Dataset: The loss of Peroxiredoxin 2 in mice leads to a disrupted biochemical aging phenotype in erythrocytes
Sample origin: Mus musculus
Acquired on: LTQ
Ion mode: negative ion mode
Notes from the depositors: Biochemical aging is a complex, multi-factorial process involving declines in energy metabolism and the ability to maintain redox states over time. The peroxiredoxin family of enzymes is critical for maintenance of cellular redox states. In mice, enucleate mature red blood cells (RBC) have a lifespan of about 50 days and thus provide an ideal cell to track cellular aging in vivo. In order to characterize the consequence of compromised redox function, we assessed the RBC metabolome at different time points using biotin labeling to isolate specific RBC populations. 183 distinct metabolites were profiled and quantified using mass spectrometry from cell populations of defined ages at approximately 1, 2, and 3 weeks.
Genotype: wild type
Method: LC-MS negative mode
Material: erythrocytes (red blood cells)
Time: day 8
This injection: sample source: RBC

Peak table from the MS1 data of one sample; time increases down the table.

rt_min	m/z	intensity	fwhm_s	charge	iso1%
0.57	279.2	1.5e3	4	-	-
0.57	274.1	1.3e3	4	-	-
0.57	422.1	1.2e3	3	-	-
0.58	352.9	1.2e4	2	-	-
0.58	191.1	9.9e3	3	-	-
0.58	275.1	8.6e3	3	1	17
0.58	538.3	3.6e3	2	-	-
0.58	291.1	2.8e3	2	-	-
0.58	665.2	2.1e3	3	-	-
0.58	286.2	1.6e3	6	-	-
0.58	332.1	1.5e3	4	-	-
0.59	522.0	6.3e3	2	-	-
0.59	301.0	1.9e3	2	-	-
0.59	468.8	1.7e3	1	-	-
0.59	272.1	1.4e3	3	-	-
0.59	436.8	1.3e4	2	-	-
0.59	372.9	2.4e3	3	-	-
0.59	534.0	2.4e3	3	-	-
0.59	434.8	2.4e3	3	-	-
0.59	374.8	1.8e3	3	-	-
0.59	579.0	1.7e3	3	1	46
0.59	271.2	1.4e3	5	-	-
0.59	444.2	1.2e3	4	-	-
0.60	478.6	8.8e3	2	-	-
0.60	289.1	7.6e3	4	-	-
0.60	451.8	7.2e3	2	-	-
0.60	558.5	5.7e3	2	-	-
0.60	534.6	4.8e3	3	1	23
0.60	435.9	4.5e3	3	-	-
0.60	452.8	4.3e3	3	-	-
0.60	386.9	3.8e3	3	-	-
0.60	549.8	3.4e3	3	-	-
0.60	632.6	3.4e3	2	1	36
0.60	557.7	3.3e3	3	-	-
0.60	526.6	3.2e3	2	1	33
0.60	402.8	2.6e3	4	-	-
0.60	470.7	2.5e3	2	-	-
0.60	631.8	2.2e3	3	-	-
0.60	496.6	1.9e3	2	-	-
0.60	336.9	1.9e3	5	-	-
0.60	443.1	1.8e3	4	-	-
0.60	240.3	1.7e3	2	-	-
0.60	574.0	1.6e3	3	-	-
0.60	621.8	1.5e3	2	-	-
0.60	626.9	1.4e3	2	-	-
0.60	315.3	1.3e3	1	-	-
0.60	203.9	1.2e3	5	-	-
0.60	555.9	1.1e3	5	-	-
0.60	299.9	1.0e3	2	-	-
0.60	564.8	9.7e2	1	-	-
0.61	103.2	1.2e4	3	-	-
0.61	117.1	1.1e4	3	-	-
0.61	684.3	1.1e4	2	-	-
0.61	114.4	9.0e3	3	-	-
0.61	522.7	7.1e3	3	-	-
0.61	658.3	5.1e3	3	-	-
0.61	539.8	4.0e3	4	1	37
0.61	380.2	3.9e3	3	-	-
0.61	660.4	3.7e3	2	-	-
0.61	484.7	3.3e3	2	-	-
0.61	782.1	3.3e3	5	-	-
0.61	748.3	3.0e3	3	1	43
0.61	404.6	2.9e3	2	-	-
0.61	499.9	2.7e3	2	-	-
0.61	582.8	2.1e3	3	-	-
0.61	316.5	1.8e3	16	-	-
0.61	349.1	1.6e3	3	-	-
0.61	730.3	1.4e3	3	-	-
0.61	417.0	1.3e3	2	-	-
0.61	656.4	1.2e3	2	-	-
0.61	846.5	1.2e3	2	-	-
0.61	717.8	1.1e3	3	-	-
0.61	366.8	1.3e4	3	-	-
0.61	585.8	1.2e4	2	-	-
0.61	464.6	1.1e4	2	-	-
0.61	327.0	1.1e4	5	-	-
0.61	480.7	7.3e3	3	-	-
0.61	562.4	5.6e3	3	1	17
0.61	490.5	5.0e3	3	-	-
0.61	549.1	3.3e3	2	-	-
0.61	624.7	2.6e3	3	-	-
0.61	118.1	2.6e3	15	-	-
0.61	682.8	2.3e3	3	-	-
0.61	432.0	2.3e3	3	-	-
0.61	623.9	2.0e3	3	-	-
0.61	781.4	1.8e3	3	-	-
0.61	235.0	1.5e3	4	-	-
0.61	546.9	1.1e3	3	1	47
0.61	242.4	1.1e3	6	-	-
0.61	724.7	9.7e2	3	-	-
0.62	701.5	1.0e4	2	-	-
0.62	178.3	6.3e3	4	-	-
0.62	333.8	5.7e3	3	-	-
0.62	426.2	3.1e3	2	-	-
0.62	402.3	3.0e3	3	-	-
0.62	156.2	2.0e3	2	-	-
0.62	270.1	1.7e3	3	-	-
0.62	311.5	1.4e3	2	-	-
0.62	626.1	1.4e3	2	-	-
0.62	396.6	1.2e3	2	-	-
0.62	758.3	1.0e3	3	-	-
0.62	504.9	1.0e3	3	-	-
0.62	876.2	1.0e3	3	-	-
0.62	600.2	1.0e3	2	-	-
0.63	282.1	7.7e3	1	-	-
0.63	662.2	7.4e3	2	1	20
0.63	741.7	2.4e3	4	-	-
0.63	288.1	1.7e3	4	-	-
0.64	231.0	9.9e3	4	-	-
0.64	174.2	2.9e3	3	-	-
0.64	760.4	2.7e3	2	-	-
0.64	711.8	2.0e3	2	-	-
0.64	218.1	1.6e3	3	-	-
0.64	906.6	1.5e3	1	-	-
0.64	420.1	1.2e3	2	-	-
0.64	693.2	9.8e2	3	-	-
0.64	294.9	1.1e4	2	1	18
0.64	341.7	1.0e4	2	-	-
0.64	131.1	7.2e3	5	-	-
0.64	347.1	4.9e3	2	-	-
0.64	293.8	3.4e3	5	-	-
0.64	369.8	3.3e3	1	-	-
0.64	571.9	3.0e3	3	-	-
0.64	445.0	2.5e3	2	-	-
0.64	321.8	2.5e3	3	-	-
0.65	409.2	1.1e4	2	-	-
0.65	160.1	8.0e3	3	-	-
0.65	362.1	4.0e3	2	-	-
0.65	349.1	2.2e3	2	-	-
0.65	210.2	2.2e3	7	-	-
0.66	328.1	1.2e4	2	-	-
0.66	381.6	7.9e3	6	-	-
0.66	299.6	6.0e3	2	-	-
0.66	341.2	5.5e3	4	-	-
0.66	326.0	5.0e3	2	-	-
0.66	358.1	1.1e4	3	-	-
0.66	248.7	1.0e4	2	1	25
0.66	356.1	8.2e3	7	-	-
0.66	148.1	7.3e3	2	-	-
0.66	220.2	4.3e3	2	-	-
0.67	298.8	1.3e4	6	-	-
0.67	202.2	9.6e3	3	-	-
0.67	209.1	7.2e3	3	-	-
0.68	479.6	1.3e4	1	-	-
0.68	448.0	1.3e4	5	-	-
0.68	677.9	1.2e4	4	-	-
0.68	436.6	1.2e4	4	-	-
0.68	226.9	1.1e4	2	-	-
0.68	583.3	1.0e4	4	-	-
0.68	379.8	1.0e4	3	-	-
0.68	750.0	1.0e4	4	-	-
0.68	712.7	1.0e4	4	-	-
0.68	258.8	9.6e3	5	-	-
0.68	654.1	8.4e3	4	-	-
0.68	725.7	7.2e3	2	-	-
0.68	262.9	1.3e4	4	-	-
0.68	423.6	1.2e4	3	-	-
0.68	545.8	1.2e4	5	-	-
0.68	483.8	1.2e4	4	-	-
0.68	401.7	1.1e4	1	-	-
0.68	242.9	1.1e4	4	-	-
0.68	438.6	1.1e4	3	-	-
0.68	523.7	1.0e4	3	-	-
0.68	342.6	1.0e4	3	-	-
0.68	774.9	1.0e4	3	-	-
0.68	647.2	1.0e4	2	-	-
0.68	415.9	1.0e4	4	-	-
0.68	644.6	9.4e3	3	-	-
0.68	798.5	8.9e3	4	-	-
0.68	733.3	8.4e3	4	-	-
0.68	751.4	7.9e3	3	-	-
0.69	477.8	1.2e4	3	-	-
0.69	631.6	1.2e4	4	-	-
0.69	667.6	1.2e4	3	-	-
0.69	834.2	1.2e4	3	-	-
0.69	781.4	1.2e4	4	-	-
0.69	701.6	1.1e4	3	-	-
0.69	623.4	1.1e4	6	-	-
0.69	643.8	1.1e4	5	-	-
0.69	646.1	1.1e4	4	-	-
0.69	618.5	1.1e4	3	-	-
0.69	116.1	1.0e4	5	-	-
0.69	676.2	9.0e3	4	-	-
0.69	421.8	8.8e3	2	-	-
0.69	588.0	8.6e3	7	-	-
0.70	699.9	1.3e4	3	-	-
0.70	537.9	1.3e4	4	-	-
0.70	330.6	1.3e4	6	-	-
0.70	256.8	1.2e4	6	-	-
0.70	621.6	1.2e4	3	-	-
0.70	571.5	1.2e4	3	-	-
0.70	930.4	1.2e4	2	-	-
0.70	682.9	1.2e4	4	-	-
0.70	760.5	1.2e4	5	-	-
0.70	601.8	1.2e4	4	-	-
0.70	397.8	1.2e4	3	-	-
0.70	867.0	1.1e4	4	1	60
0.70	689.7	1.1e4	6	-	-
0.70	862.8	1.1e4	3	-	-
0.70	728.8	9.9e3	3	-	-
0.70	742.5	9.2e3	3	-	-
0.70	902.0	8.7e3	3	-	-
0.70	876.0	8.7e3	2	-	-
0.70	684.3	8.2e3	6	-	-
0.70	489.4	7.2e3	4	-	-
0.70	710.6	6.6e3	4	-	-
0.70	180.1	6.6e3	5	-	-
0.71	674.3	1.3e4	4	-	-
0.71	792.5	1.3e4	3	-	-
0.71	943.5	1.2e4	2	-	-
0.71	782.6	1.2e4	2	-	-
0.71	365.8	1.2e4	5	-	-
0.71	759.9	1.1e4	3	-	-
0.71	247.9	1.1e4	3	-	-
0.71	731.1	1.1e4	3	-	-
0.71	642.6	1.0e4	4	-	-
0.71	805.8	1.0e4	4	-	-
0.71	304.2	1.0e4	5	-	-
0.71	838.4	9.7e3	5	-	-
0.71	861.3	9.6e3	4	-	-
0.71	706.4	9.2e3	5	-	-
0.71	561.6	8.9e3	4	-	-
0.71	902.7	8.7e3	3	-	-
0.71	711.6	8.6e3	4	-	-
0.71	705.4	8.4e3	5	-	-
0.71	569.7	8.2e3	5	-	-
0.71	894.6	8.0e3	2	-	-
0.71	136.1	7.4e3	5	-	-
0.71	117.2	7.1e3	35	-	-
0.71	118.2	6.5e3	2	-	-
0.71	896.7	6.2e3	3	-	-
0.71	175.1	5.8e3	7	-	-
0.71	910.6	1.2e4	2	-	-
0.71	323.9	1.2e4	6	-	-
0.71	768.1	1.1e4	4	-	-
0.71	621.0	1.1e4	2	-	-
0.71	883.5	1.1e4	2	-	-
0.71	738.4	9.7e3	3	-	-
0.71	852.5	9.7e3	2	-	-
0.71	208.1	9.6e3	3	-	-
0.71	825.7	9.5e3	3	-	-
0.71	253.0	9.2e3	3	-	-
0.71	335.8	8.5e3	5	-	-
0.71	756.3	8.5e3	3	-	-
0.71	831.6	8.4e3	2	-	-
0.71	589.9	7.3e3	3	-	-
0.72	712.0	1.3e4	3	-	-
0.72	558.9	1.3e4	5	-	-
0.72	329.7	1.3e4	3	-	-
0.72	797.5	1.3e4	2	-	-
0.72	766.0	1.3e4	2	-	-
0.72	513.8	1.1e4	5	-	-
0.72	799.7	1.1e4	3	-	-
0.72	360.0	1.1e4	5	-	-
0.72	108.1	1.0e4	49	-	-
0.72	783.4	1.0e4	3	-	-
0.72	886.8	1.0e4	2	-	-
0.72	780.5	9.1e3	3	-	-
0.72	174.2	8.2e3	4	-	-
0.73	551.6	1.2e4	3	-	-
0.73	682.3	1.1e4	4	-	-
0.73	330.9	1.1e4	6	-	-
0.73	739.5	1.1e4	4	-	-
0.73	899.0	8.3e3	3	-	-
0.73	611.8	7.4e3	1	-	-
0.73	178.1	7.0e3	3	-	-
0.74	312.0	1.1e4	1	-	-
0.74	128.2	9.0e3	2	-	-
0.74	104.2	7.4e3	7	-	-
0.74	417.9	4.0e3	1	-	-
0.74	481.7	3.0e3	3	-	-
0.75	353.1	6.1e3	3	-	-
0.75	249.1	6.0e3	4	-	-
0.75	340.9	5.6e3	3	-	-
0.75	207.0	4.5e3	2	-	-
0.75	438.8	4.0e3	3	-	-
0.75	191.1	1.8e3	24	-	-
0.76	377.1	5.3e3	3	-	-
0.76	320.9	4.5e3	3	-	-
0.76	293.6	3.9e3	2	-	-
0.76	388.1	3.0e3	1	-	-
0.76	239.2	2.2e3	3	-	-
0.76	402.1	1.9e3	2	-	-
0.76	379.0	1.9e3	2	-	-
0.76	400.2	1.4e3	3	-	-
0.76	330.0	5.2e3	2	-	-
0.76	214.1	5.2e3	3	-	-
0.76	155.1	4.8e3	20	-	-
0.76	382.0	2.6e3	2	-	-
0.76	304.1	2.6e3	3	-	-
0.76	343.0	2.2e3	2	-	-
0.76	428.9	2.0e3	3	-	-
0.77	149.1	1.2e4	21	-	-
0.77	612.8	7.6e3	2	-	-
0.77	337.9	6.7e3	3	-	-
0.77	661.9	3.1e3	2	-	-
0.77	191.9	2.6e3	3	-	-
0.77	341.8	1.8e3	3	-	-
0.78	114.2	6.8e3	4	-	-
0.78	257.2	1.9e3	2	-	-
0.79	195.1	3.0e3	5	-	-
0.79	198.1	2.4e3	3	-	-
0.79	176.1	2.3e3	4	-	-
0.79	676.0	2.2e3	2	-	-
0.79	216.0	2.2e3	4	-	-
0.79	711.4	9.7e2	1	-	-
0.79	368.2	3.1e3	2	-	-
0.79	653.0	2.6e3	3	1	24
0.79	445.2	2.2e3	2	-	-
0.79	126.2	2.0e3	21	-	-
0.79	204.2	1.6e3	6	-	-
0.79	533.0	1.5e3	3	-	-
0.79	110.2	1.3e3	6	-	-
0.80	501.3	2.2e3	4	-	-
0.81	134.5	7.1e3	5	-	-
0.81	140.2	3.1e3	9	-	-
0.81	384.0	1.8e3	2	1	33
0.81	156.2	1.8e3	3	-	-
0.81	473.2	1.2e3	3	1	48
0.81	426.2	9.6e2	4	-	-
0.82	264.1	1.7e3	3	-	-
0.82	574.9	1.4e3	2	-	-
0.82	259.4	1.3e3	4	-	-
0.82	311.9	8.4e3	3	1	15
0.82	230.0	8.2e3	3	-	-
0.82	273.8	4.2e3	3	-	-
0.82	244.2	3.9e3	3	-	-
0.82	273.1	1.9e3	5	-	-
0.82	333.3	1.5e3	5	-	-
0.82	458.2	1.1e3	3	-	-
0.82	242.2	1.1e3	4	-	-
0.83	243.1	2.8e3	6	-	-
0.83	411.9	9.6e2	2	-	-
0.84	120.3	4.4e3	16	-	-
0.84	266.4	1.9e3	2	-	-
0.84	293.2	1.0e3	5	-	-
0.84	433.8	9.6e2	2	-	-
0.85	351.2	1.8e3	5	-	-
0.85	299.1	1.2e3	7	-	-
0.85	332.9	1.2e3	4	-	-
0.86	267.1	2.0e3	5	-	-
0.86	506.0	1.5e3	5	-	-
0.87	524.2	1.0e3	4	-	-
0.88	360.2	7.2e3	2	1	26
0.90	310.2	1.3e3	3	-	-
0.90	558.2	1.2e3	2	1	18
0.90	328.9	1.1e3	5	-	-
0.91	643.1	4.1e3	2	1	21
0.91	156.4	3.4e3	9	-	-
0.91	320.8	2.2e3	3	1	28
0.92	543.9	2.2e3	6	1	28
0.92	286.6	1.3e3	2	-	-
0.92	334.7	9.5e2	2	-	-
0.94	251.1	1.3e3	3	-	-
0.95	142.2	2.1e3	25	-	-
0.95	242.3	1.4e3	7	-	-
0.95	248.0	1.3e3	3	-	-
0.95	327.9	1.2e3	6	-	-
0.95	263.2	2.8e3	3	-	-
0.95	485.2	2.1e3	2	-	-
0.95	202.1	1.5e3	3	-	-
0.96	359.8	2.5e3	2	1	26
0.96	242.1	1.3e3	6	-	-
0.97	224.1	2.5e3	3	-	-
0.97	379.0	9.6e2	4	-	-
0.99	320.6	1.3e3	6	-	-
1.01	302.8	1.0e3	3	-	-
1.01	344.5	9.5e2	6	-	-
1.01	328.3	1.0e3	4	-	-
1.02	127.1	1.0e4	4	-	-
1.02	329.4	1.0e3	5	-	-
1.03	260.7	1.2e3	6	-	-
1.04	244.2	1.5e3	6	-	-
1.04	200.2	3.2e3	4	-	-
1.04	434.0	1.5e3	5	1	28
1.05	264.1	1.0e3	4	-	-
1.08	286.7	1.1e3	2	-	-
1.08	224.1	3.3e3	2	-	-
1.09	316.8	1.7e3	8	-	-
1.09	337.0	1.1e3	5	-	-
1.09	282.3	1.0e3	3	-	-
1.10	249.1	1.6e3	16	-	-
1.10	351.1	1.2e3	10	-	-
1.10	266.3	1.1e3	4	-	-
1.10	287.2	1.1e3	4	-	-
1.11	197.0	9.8e3	3	-	-
1.11	167.1	6.8e3	4	-	-
1.11	212.1	4.9e3	2	-	-
1.11	338.1	3.6e3	4	-	-
1.11	325.1	3.0e3	3	1	27
1.11	235.0	2.8e3	5	-	-
1.11	341.1	1.5e3	3	-	-
1.11	631.2	1.2e3	2	-	-
1.11	272.2	1.1e3	3	-	-
1.11	301.0	1.1e3	4	-	-
1.11	298.5	1.1e3	3	-	-
1.12	148.2	5.6e3	4	-	-
1.12	196.3	4.4e3	3	-	-
1.12	216.2	1.8e3	3	-	-
1.12	251.1	1.5e3	6	-	-
